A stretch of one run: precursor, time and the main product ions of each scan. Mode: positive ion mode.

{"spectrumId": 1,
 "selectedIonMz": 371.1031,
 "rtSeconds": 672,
 "masses": [95.016, 117.076, 119.054, 131.088, 153.051, 285.008, 313.296, 331.304, 332.304, 333.303, 349.309, 355.072, 357.065, 369.281],
 "heights": [30.7, 8.1, 8.3, 14.6, 5.3, 6.8, 10.3, 100.0, 14.0, 7.2, 11.2, 11.1, 6.2, 5.7]}

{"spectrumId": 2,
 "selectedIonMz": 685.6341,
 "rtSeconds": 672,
 "masses": [121.012, 137.007, 153.004, 171.013, 353.288, 354.283, 355.283, 391.305, 392.309, 524.418, 643.592, 644.585, 645.598, 685.634],
 "heights": [37.2, 44.3, 18.4, 37.7, 100.0, 21.8, 14.4, 28.4, 16.7, 15.9, 52.8, 30.2, 15.6, 63.8]}

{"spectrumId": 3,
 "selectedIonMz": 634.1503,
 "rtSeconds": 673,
 "masses": [98.913, 136.973, 181.080, 235.022, 283.115, 299.078, 311.012, 336.214, 356.077, 363.190, 372.708, 373.091, 631.462, 634.152],
 "heights": [30.0, 23.1, 25.6, 23.1, 23.1, 31.3, 23.1, 28.1, 23.1, 23.8, 23.8, 33.1, 38.8, 100.0]}

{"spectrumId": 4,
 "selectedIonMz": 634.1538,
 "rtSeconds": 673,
 "masses": [131.088, 184.076, 185.038, 225.008, 251.270, 267.013, 307.093, 326.768, 361.015, 374.102, 374.167, 592.603, 631.478, 634.160],
 "heights": [19.4, 24.4, 18.9, 29.9, 25.9, 28.9, 23.4, 28.9, 20.9, 28.9, 21.9, 24.9, 34.3, 100.0]}

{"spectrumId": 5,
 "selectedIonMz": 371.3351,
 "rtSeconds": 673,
 "masses": [75.026, 77.005, 85.103, 95.014, 117.075, 119.047, 147.088, 285.005, 313.294, 331.304, 332.306, 349.313, 355.071, 371.334],
 "heights": [17.7, 21.1, 10.5, 25.3, 10.9, 10.6, 13.9, 13.1, 28.9, 100.0, 26.9, 9.1, 15.1, 31.2]}

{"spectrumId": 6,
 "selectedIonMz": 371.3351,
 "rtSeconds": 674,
 "masses": [75.026, 77.005, 89.042, 95.018, 99.063, 101.043, 117.074, 131.090, 153.110, 313.294, 331.307, 332.307, 355.063, 369.256],
 "heights": [11.2, 14.1, 12.7, 46.0, 8.6, 11.7, 9.3, 15.4, 8.1, 18.4, 100.0, 19.8, 13.5, 14.3]}

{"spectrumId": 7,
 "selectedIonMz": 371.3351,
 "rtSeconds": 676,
 "masses": [77.007, 89.044, 95.016, 109.101, 113.028, 117.073, 127.092, 131.092, 286.018, 313.297, 331.304, 332.306, 349.317, 355.069],
 "heights": [17.5, 6.2, 19.1, 8.1, 7.3, 7.4, 10.1, 8.9, 8.2, 13.1, 100.0, 9.7, 16.9, 6.4]}

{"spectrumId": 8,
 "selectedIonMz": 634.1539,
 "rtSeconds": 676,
 "masses": [133.078, 217.121, 305.234, 357.077, 358.073, 371.108, 374.111, 400.233, 417.250, 426.506, 497.020, 529.670, 631.455, 634.152],
 "heights": [15.8, 17.2, 16.5, 13.6, 22.0, 15.4, 17.9, 19.0, 16.8, 13.2, 14.3, 13.2, 15.4, 100.0]}

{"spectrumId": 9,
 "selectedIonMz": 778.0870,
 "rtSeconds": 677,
 "masses": [137.059, 184.075, 225.928, 299.062, 317.937, 355.082, 371.109, 373.089, 429.956, 433.409, 449.963, 561.977, 693.999, 736.040],
 "heights": [8.8, 57.9, 10.7, 14.9, 11.0, 16.8, 23.0, 9.7, 12.4, 10.9, 18.6, 11.8, 100.0, 22.3]}

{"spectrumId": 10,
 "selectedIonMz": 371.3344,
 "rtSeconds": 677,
 "masses": [77.005, 78.008, 95.016, 97.101, 113.026, 131.090, 313.292, 314.301, 331.238, 331.303, 332.303, 349.318, 351.286, 356.074],
 "heights": [14.5, 6.9, 24.4, 5.1, 5.5, 5.5, 16.5, 7.0, 5.2, 100.0, 15.6, 16.9, 5.4, 5.7]}

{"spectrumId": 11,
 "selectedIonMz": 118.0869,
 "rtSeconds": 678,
 "masses": [76.932, 77.935, 93.015, 94.944, 99.043, 100.957, 118.086],
 "heights": [5.1, 2.2, 2.8, 4.4, 3.5, 1.6, 100.0]}

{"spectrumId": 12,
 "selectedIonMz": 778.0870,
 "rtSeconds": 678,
 "masses": [137.058, 184.074, 225.933, 285.010, 299.058, 317.941, 342.999, 355.079, 371.110, 693.992, 694.969, 736.043, 774.596, 778.081],
 "heights": [10.0, 81.7, 10.0, 12.1, 17.1, 10.3, 9.8, 28.8, 21.0, 100.0, 13.1, 29.3, 23.6, 17.4]}

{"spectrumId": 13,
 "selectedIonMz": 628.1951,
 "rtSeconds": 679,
 "masses": [137.011, 223.070, 225.043, 266.997, 268.979, 281.051, 297.083, 299.063, 299.140, 355.074, 356.071, 359.035, 371.101, 372.100],
 "heights": [51.4, 54.9, 37.5, 27.3, 33.2, 29.6, 37.2, 73.1, 26.1, 95.3, 77.5, 36.8, 100.0, 82.2]}

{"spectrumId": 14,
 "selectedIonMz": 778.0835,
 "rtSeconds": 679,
 "masses": [124.085, 167.058, 184.075, 185.082, 266.994, 301.055, 317.935, 355.068, 371.107, 693.990, 695.017, 736.042, 737.024, 774.614],
 "heights": [12.8, 11.9, 80.5, 16.5, 15.5, 12.3, 13.6, 11.9, 22.2, 100.0, 12.1, 17.4, 11.3, 28.1]}

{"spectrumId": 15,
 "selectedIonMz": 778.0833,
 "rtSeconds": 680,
 "masses": [184.075, 281.049, 299.063, 371.102, 445.121, 449.960, 468.240, 693.991, 695.004, 736.040, 737.039, 740.998, 774.607, 778.079],
 "heights": [100.0, 13.8, 10.7, 10.4, 12.2, 8.6, 7.5, 81.0, 11.8, 39.9, 11.3, 7.8, 23.6, 12.9]}

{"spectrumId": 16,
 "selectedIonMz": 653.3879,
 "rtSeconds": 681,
 "masses": [197.108, 207.148, 237.118, 252.134, 311.143, 355.209, 405.000, 412.944, 474.225, 478.163, 551.241, 614.306, 650.357, 653.387],
 "heights": [18.1, 13.0, 17.1, 14.3, 16.0, 15.7, 13.6, 17.7, 12.6, 12.6, 13.0, 13.3, 18.4, 100.0]}

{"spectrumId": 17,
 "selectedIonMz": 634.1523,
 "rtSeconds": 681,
 "masses": [118.997, 184.074, 184.992, 194.996, 208.954, 224.068, 225.037, 228.046, 251.167, 287.157, 353.285, 360.335, 541.634, 634.154],
 "heights": [22.0, 22.0, 19.5, 20.5, 25.0, 31.0, 17.5, 17.5, 18.5, 21.5, 26.0, 19.0, 22.5, 100.0]}

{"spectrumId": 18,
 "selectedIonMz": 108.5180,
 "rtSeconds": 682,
 "masses": [77.995, 79.001, 87.002, 88.002, 92.950, 95.011, 97.008, 98.016, 106.034, 107.017],
 "heights": [46.0, 60.0, 85.0, 25.0, 43.0, 42.0, 100.0, 90.0, 35.0, 64.0]}

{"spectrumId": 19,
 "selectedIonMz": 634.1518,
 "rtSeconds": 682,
 "masses": [81.069, 164.018, 167.111, 188.102, 208.034, 226.089, 233.033, 289.001, 355.037, 374.099, 427.178, 601.701, 632.449, 634.151],
 "heights": [17.6, 17.1, 34.2, 22.5, 19.4, 17.1, 18.5, 19.4, 17.6, 18.5, 17.6, 19.4, 18.0, 100.0]}

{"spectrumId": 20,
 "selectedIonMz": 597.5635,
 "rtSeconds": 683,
 "masses": [125.059, 125.095, 165.025, 293.131, 318.990, 357.195, 362.280, 388.905, 427.265, 435.275, 535.112, 579.553, 595.323, 597.564],
 "heights": [10.5, 17.6, 10.7, 10.5, 11.7, 12.2, 10.7, 12.5, 10.7, 19.4, 16.3, 16.8, 14.5, 100.0]}

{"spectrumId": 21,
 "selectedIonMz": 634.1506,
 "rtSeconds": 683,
 "masses": [122.035, 181.016, 225.061, 226.060, 308.198, 310.163, 311.007, 318.300, 357.065, 374.109, 504.334, 573.342, 581.381, 634.151],
 "heights": [28.3, 24.9, 30.6, 26.6, 27.8, 24.3, 26.0, 27.2, 37.0, 33.5, 26.0, 26.0, 26.0, 100.0]}

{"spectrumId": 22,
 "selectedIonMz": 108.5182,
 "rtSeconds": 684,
 "masses": [79.000, 87.004, 91.010, 97.009, 98.010, 100.017, 106.016],
 "heights": [17.6, 69.3, 23.1, 37.2, 32.2, 57.3, 100.0]}

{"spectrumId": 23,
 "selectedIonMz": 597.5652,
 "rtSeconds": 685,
 "masses": [79.053, 89.062, 117.075, 151.154, 168.023, 181.079, 209.044, 321.798, 357.088, 478.311, 539.264, 541.104, 595.294, 597.564],
 "heights": [8.5, 8.0, 10.2, 9.7, 9.5, 8.9, 8.1, 10.4, 9.7, 8.9, 9.3, 8.1, 8.5, 100.0]}

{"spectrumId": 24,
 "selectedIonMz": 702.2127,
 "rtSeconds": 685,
 "masses": [121.011, 125.000, 184.051, 184.073, 225.042, 225.061, 281.056, 299.060, 355.077, 371.096, 579.981, 644.622, 699.421, 699.980],
 "heights": [17.2, 17.9, 13.2, 100.0, 15.8, 13.0, 12.8, 20.5, 21.7, 12.2, 23.3, 12.8, 13.2, 14.0]}

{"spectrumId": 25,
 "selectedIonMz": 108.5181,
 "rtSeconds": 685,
 "masses": [77.002, 80.000, 87.005, 96.009, 98.014, 101.899, 105.015, 106.015],
 "heights": [20.6, 29.7, 18.2, 29.7, 89.5, 15.3, 20.6, 100.0]}

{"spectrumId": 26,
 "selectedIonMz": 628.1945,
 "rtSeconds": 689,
 "masses": [137.009, 207.032, 223.065, 225.047, 267.001, 281.051, 285.006, 297.082, 299.060, 355.072, 356.079, 359.030, 371.101, 372.105],
 "heights": [30.8, 30.1, 79.6, 35.4, 23.0, 27.5, 39.1, 22.2, 43.0, 83.1, 46.4, 25.3, 100.0, 49.1]}

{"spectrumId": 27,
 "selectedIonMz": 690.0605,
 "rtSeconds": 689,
 "masses": [137.008, 155.022, 264.990, 331.306, 378.277, 392.311, 397.772, 524.410, 524.916, 525.413, 525.918, 526.421, 644.590, 687.637],
 "heights": [17.6, 18.5, 17.9, 43.5, 20.7, 20.5, 17.6, 17.6, 100.0, 37.2, 36.4, 24.7, 19.6, 48.6]}

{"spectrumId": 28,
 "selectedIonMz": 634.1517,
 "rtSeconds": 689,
 "masses": [95.048, 116.083, 167.105, 197.079, 207.033, 208.032, 223.063, 268.996, 287.007, 358.072, 372.102, 376.078, 448.113, 634.155],
 "heights": [10.9, 15.3, 10.9, 12.5, 12.2, 13.5, 17.4, 12.0, 10.9, 11.2, 13.8, 10.6, 12.0, 100.0]}

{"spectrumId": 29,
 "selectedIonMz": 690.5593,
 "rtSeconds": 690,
 "masses": [123.010, 184.068, 191.006, 331.302, 361.209, 392.314, 395.781, 523.424, 524.421, 524.911, 525.406, 525.929, 526.404, 688.654],
 "heights": [26.6, 27.9, 25.2, 44.1, 23.9, 24.3, 25.2, 46.9, 73.4, 100.0, 66.2, 46.9, 78.4, 28.4]}

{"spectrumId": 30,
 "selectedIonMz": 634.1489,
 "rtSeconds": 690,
 "masses": [227.036, 285.008, 287.006, 300.064, 302.062, 347.289, 356.074, 357.067, 358.069, 373.101, 446.131, 472.783, 571.672, 634.150],
 "heights": [6.7, 7.3, 9.4, 5.5, 6.9, 5.3, 8.5, 7.1, 6.3, 9.8, 5.5, 5.3, 6.2, 100.0]}

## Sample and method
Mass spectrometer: maXis 4G
Study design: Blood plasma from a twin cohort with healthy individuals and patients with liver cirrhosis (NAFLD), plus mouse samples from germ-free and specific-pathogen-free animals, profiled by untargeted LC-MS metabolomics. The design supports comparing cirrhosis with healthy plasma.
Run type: blank
Study: Nobel twin study blood plasma
